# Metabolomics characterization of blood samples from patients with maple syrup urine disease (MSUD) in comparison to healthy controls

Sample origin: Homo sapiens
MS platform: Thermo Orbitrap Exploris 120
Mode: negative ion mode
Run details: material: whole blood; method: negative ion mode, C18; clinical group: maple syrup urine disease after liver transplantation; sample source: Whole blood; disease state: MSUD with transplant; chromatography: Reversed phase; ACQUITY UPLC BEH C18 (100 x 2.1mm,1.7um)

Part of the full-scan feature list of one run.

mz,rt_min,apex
380.159,2.12,4.7e4
219.027,2.12,2.6e5
218.876,2.12,1.3e5
339.185,2.12,1.2e5
730.503,2.12,5.3e4
79.018,2.12,4.5e4
190.075,2.12,4.4e4
89.024,2.13,6.1e5
203.082,2.13,4.9e5
163.840,2.13,1.1e5
146.863,2.13,8.0e4
348.275,2.13,8.0e4
220.873,2.13,7.7e4
465.102,2.13,7.6e4
478.294,2.13,5.9e4
312.823,2.13,5.1e4
411.094,2.13,5.2e5
323.169,2.13,2.3e5
501.173,2.13,2.2e5
379.156,2.13,2.0e5
487.131,2.13,1.5e5
250.145,2.13,1.4e5
369.127,2.13,1.2e5
308.223,2.13,1.0e5
409.146,2.13,9.4e4
77.792,2.13,9.0e4
365.269,2.13,8.8e4
417.193,2.13,8.7e4
189.861,2.13,8.3e4
667.382,2.13,8.2e4
699.517,2.13,6.9e4
343.995,2.13,6.7e4
416.197,2.13,6.2e4
223.170,2.13,5.8e4
395.130,2.13,5.4e4
119.024,2.13,4.1e4
396.146,2.14,4.8e5
192.856,2.14,3.7e5
221.155,2.14,2.6e5
314.168,2.14,2.5e5
691.178,2.14,2.3e5
622.222,2.14,2.0e5
748.529,2.14,1.6e5
432.218,2.14,1.1e5
241.923,2.14,1.0e5
623.345,2.14,8.2e4
613.032,2.14,6.9e4
595.203,2.14,5.9e4
865.579,2.14,5.5e4
248.582,2.14,5.0e4
277.184,2.14,2.7e5
724.529,2.14,1.8e5
475.175,2.14,8.0e4
645.327,2.14,7.8e4
409.099,2.14,6.4e4
842.592,2.14,5.9e4
569.134,2.14,5.6e4
432.193,2.14,5.0e4
279.164,2.14,4.7e5
393.172,2.14,4.3e5
165.837,2.14,1.0e5
553.266,2.14,6.7e4
623.165,2.14,5.6e4
324.172,2.14,5.3e4
223.020,2.14,4.7e4
681.398,2.15,1.5e5
77.792,2.15,8.7e4
412.933,2.15,4.8e4
426.323,2.15,4.2e4
89.024,2.15,6.2e5
165.041,2.15,2.7e5
488.128,2.15,1.3e5
679.063,2.15,8.9e4
150.026,2.15,8.7e4
226.909,2.15,8.7e4
374.164,2.15,7.6e4
816.576,2.15,7.0e4
412.120,2.15,6.6e4
173.046,2.15,5.0e4
832.571,2.15,5.0e4
813.548,2.15,4.7e4
461.159,2.15,4.2e4
107.022,2.15,4.1e4
161.914,2.16,5.9e5
421.227,2.16,2.6e5
323.259,2.16,1.2e5
397.150,2.16,1.1e5
722.513,2.16,1.0e5
804.612,2.16,1.0e5
475.199,2.16,7.0e4
321.220,2.16,6.6e4
483.369,2.16,6.3e4
275.169,2.16,5.6e4
270.935,2.16,4.7e4
380.160,2.16,4.7e4
570.132,2.16,4.3e4
761.582,2.16,4.0e5
310.178,2.16,1.5e5
399.184,2.16,1.3e5
376.226,2.16,1.3e5
